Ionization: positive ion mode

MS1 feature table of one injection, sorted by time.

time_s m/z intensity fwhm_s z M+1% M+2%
379 620.690 8.3e3 3 - - -
379 267.943 8.2e3 2 - - -
379 765.979 7.7e3 2 2 101 -
379 318.617 7.6e3 3 2 36 -
379 318.119 7.6e3 4 - - -
379 586.304 7.2e3 3 1 46 -
379 648.460 6.1e3 3 1 30 -
379 258.640 5.9e3 3 - - -
379 599.440 5.0e3 2 - - -
379 534.788 4.8e3 2 - - -
379 797.475 4.7e3 2 2 101 -
379 665.261 4.5e3 2 1 41 -
379 661.262 4.2e3 7 - - -
379 595.261 4.2e3 3 - - -
379 805.458 4.0e3 3 - - -
379 321.182 3.8e3 2 - - -
379 755.493 3.6e3 2 - - -
379 184.072 1.6e4 4 - - -
379 444.365 8.8e3 2 1 24 -
379 277.665 5.9e3 3 2 36 -
379 641.365 5.7e3 5 - - -
379 291.616 3.0e3 3 - - -
380 502.287 1.3e4 2 - - -
380 475.214 1.2e4 3 - - -
380 528.319 1.6e4 3 2 44 -
380 259.631 1.2e4 2 - - -
380 331.136 4.4e3 7 - - -
380 559.384 1.5e4 3 - - -
380 576.655 1.4e4 2 - - -
380 645.298 4.6e3 6 - - -
381 555.296 5.1e3 3 - - -
381 629.314 3.7e3 3 1 35 -
381 485.261 3.1e3 3 - - -
381 522.589 2.0e4 2 - - -
381 606.307 1.8e4 3 1 27 -
381 272.666 9.0e3 3 - - -
381 570.355 5.7e3 2 1 25 -
381 504.342 4.6e3 5 1 30 -
381 147.035 3.4e3 25 - - -
381 515.358 2.0e4 3 - - -
381 560.410 1.3e4 3 1 29 -
381 532.619 1.3e4 2 - - -
381 365.135 9.5e3 8 1 23 -
381 322.632 8.5e3 3 2 37 -
381 553.312 8.5e3 3 - - -
381 240.099 7.0e3 2 - - -
381 623.296 5.5e3 3 1 33 -
381 435.307 5.4e3 4 2 59 -
381 321.209 4.3e3 2 - - -
381 555.290 4.2e3 6 - - -
381 314.641 3.9e3 3 1 27 -
381 561.411 3.7e3 2 - - -
381 611.251 3.6e3 6 - - -
381 422.325 1.2e4 2 - - -
381 306.127 3.5e3 6 2 25 -
382 400.702 6.9e3 2 - - -
382 399.251 1.7e4 3 - - -
382 516.385 1.6e4 3 1 29 -
382 509.286 6.7e3 4 1 32 -
382 488.583 6.5e3 2 - - -
382 255.144 3.8e3 4 2 36 -
382 167.551 3.2e3 3 - - -
382 126.993 3.1e3 3 - - -
382 255.140 3.3e3 3 2 42 -
383 384.307 1.1e4 5 1 23 -
383 271.151 1.0e4 3 1 17 -
383 356.278 6.1e3 4 1 21 -
383 465.261 5.8e3 4 1 24 -
383 315.178 5.4e3 3 - - -
383 405.469 5.2e3 3 - - -
383 429.334 4.8e3 3 - - -
383 437.197 4.8e3 8 - - -
383 121.064 3.1e3 4 - - -
383 271.154 1.0e4 4 1 18 -
383 165.990 5.2e3 20 - - -
383 377.209 4.5e3 4 - - -
383 227.127 3.7e3 5 - - -
383 317.208 1.9e4 4 1 20 -
383 408.294 4.8e3 3 1 27 -
383 371.263 3.5e3 4 2 48 -
383 282.903 3.1e3 6 - - -
384 337.104 3.5e3 7 - - -
384 272.933 5.5e3 4 - - -
384 225.911 4.5e3 26 - - -
384 231.907 4.3e3 6 - - -
384 530.321 3.1e3 3 - - -
384 126.989 3.4e3 4 - - -
384 463.262 3.3e3 3 - - -
385 225.914 5.0e3 3 - - -
385 301.076 3.8e3 6 - - -
385 167.548 3.3e3 32 - - -
386 316.230 1.7e4 3 - - -
386 284.330 1.1e4 3 - - -
386 586.238 4.3e3 3 - - -
386 457.203 9.9e3 3 1 24 -
386 278.604 7.7e3 2 - - -
386 301.610 6.3e3 4 - - -
386 536.228 6.2e3 3 - - -
386 581.251 5.1e3 3 - - -
387 480.705 1.9e4 2 - - -
387 251.642 1.3e4 2 - - -
387 498.230 1.2e4 3 - - -
387 782.563 1.1e4 6 - - -
387 459.241 1.0e4 4 - - -
387 308.293 8.2e3 4 1 29 -
387 268.636 5.2e3 4 - - -
387 480.817 4.3e3 2 - - -
387 518.759 3.8e3 2 - - -
387 780.548 3.7e3 7 - - -
387 808.577 3.5e3 8 1 48 -
387 587.160 3.1e3 4 1 37 -
387 448.338 8.1e3 3 - - -
387 539.277 6.4e3 2 2 54 -
387 512.316 5.2e3 3 2 80 -
387 531.293 3.6e3 2 2 45 -
388 372.345 5.9e3 3 - - -
388 955.536 4.9e3 3 1 54 -
388 478.276 1.6e4 3 2 50 -
388 644.261 5.7e3 3 - - -
388 497.249 5.3e3 3 2 50 -
388 645.280 4.7e3 4 1 40 -
388 435.225 3.4e3 4 - - -
388 322.631 2.1e4 4 2 32 -
388 623.297 1.5e4 4 1 26 -
388 289.658 1.3e4 3 2 35 -
388 524.007 1.2e4 2 - - -
388 997.584 8.1e3 2 1 50 -
388 528.362 7.3e3 3 1 22 -
388 420.283 6.1e3 3 - - -
388 331.624 4.6e3 5 2 32 -
388 240.099 4.4e3 4 - - -
389 438.675 2.2e4 2 1 10 -
389 266.284 1.7e4 3 - - -
389 521.324 1.3e4 3 - - -
389 500.309 1.2e4 2 - - -
389 590.328 8.2e3 4 1 39 -
389 184.072 8.1e3 3 - - -
389 491.311 7.1e3 2 2 65 -
389 417.234 6.6e3 4 1 18 -
389 552.317 5.9e3 3 - - -
389 476.373 5.6e3 3 1 30 -
389 331.126 5.3e3 5 - - -
389 518.774 4.8e3 3 - - -
389 457.777 4.8e3 4 - - -
389 533.842 4.7e3 3 - - -
389 612.318 4.6e3 4 - - -
389 230.638 4.5e3 3 - - -
389 373.869 4.4e3 3 3 53 -
389 271.650 3.9e3 3 2 51 -
389 628.287 3.5e3 5 - - -
389 787.602 3.2e3 11 - - -
389 550.316 3.1e3 3 2 49 -
389 239.126 1.7e4 3 - - -
389 482.584 1.5e4 2 - - -
389 456.218 1.1e4 4 - - -
389 314.642 8.0e3 5 2 45 -
389 479.301 7.2e3 2 2 51 -
389 474.229 6.9e3 4 - - -
389 257.598 6.0e3 4 - - -
389 284.295 5.8e3 2 - - -
389 438.786 5.2e3 2 - - -
389 457.768 5.2e3 3 - - -
389 105.110 4.9e3 7 - - -
389 510.286 4.7e3 2 2 60 -
389 251.149 4.0e3 4 - - -
389 913.529 3.6e3 3 - - -
389 508.283 3.4e3 3 - - -
389 267.283 3.3e3 3 - - -
389 566.313 7.9e3 3 1 27 -
389 506.275 6.9e3 2 - - -
389 302.632 4.0e3 3 - - -
389 507.285 3.5e3 5 - - -
389 451.209 3.4e3 3 - - -
390 302.636 4.8e3 4 - - -
390 400.302 4.8e3 8 - - -
390 525.300 7.2e3 4 - - -
390 530.323 7.1e3 3 - - -
390 564.297 3.6e3 4 - - -
390 234.040 3.2e3 29 - - -
391 321.213 1.5e4 2 - - -
391 101.949 1.1e4 1 - - -
391 231.908 8.1e3 11 - - -
391 151.035 6.4e3 11 - - -
391 562.244 4.7e3 5 - - -
391 594.358 3.2e3 2 - - -
392 572.369 1.7e4 3 1 32 -
392 363.319 6.1e3 3 1 24 -
392 305.663 5.1e3 3 2 36 -
392 414.358 4.3e3 3 1 34 -
392 510.354 1.5e4 4 1 24 -
392 300.991 9.2e3 4 1 18 12
392 126.990 3.3e3 16 - - -
393 237.002 3.1e3 3 - - -
393 406.272 1.2e4 3 - - -
393 259.153 3.8e3 4 - - -
393 399.176 9.4e3 3 - - -
393 489.279 8.2e3 1 1 30 -
394 301.140 6.2e3 5 - - -
394 606.311 5.0e3 3 - - -
394 371.099 4.1e3 3 - - -
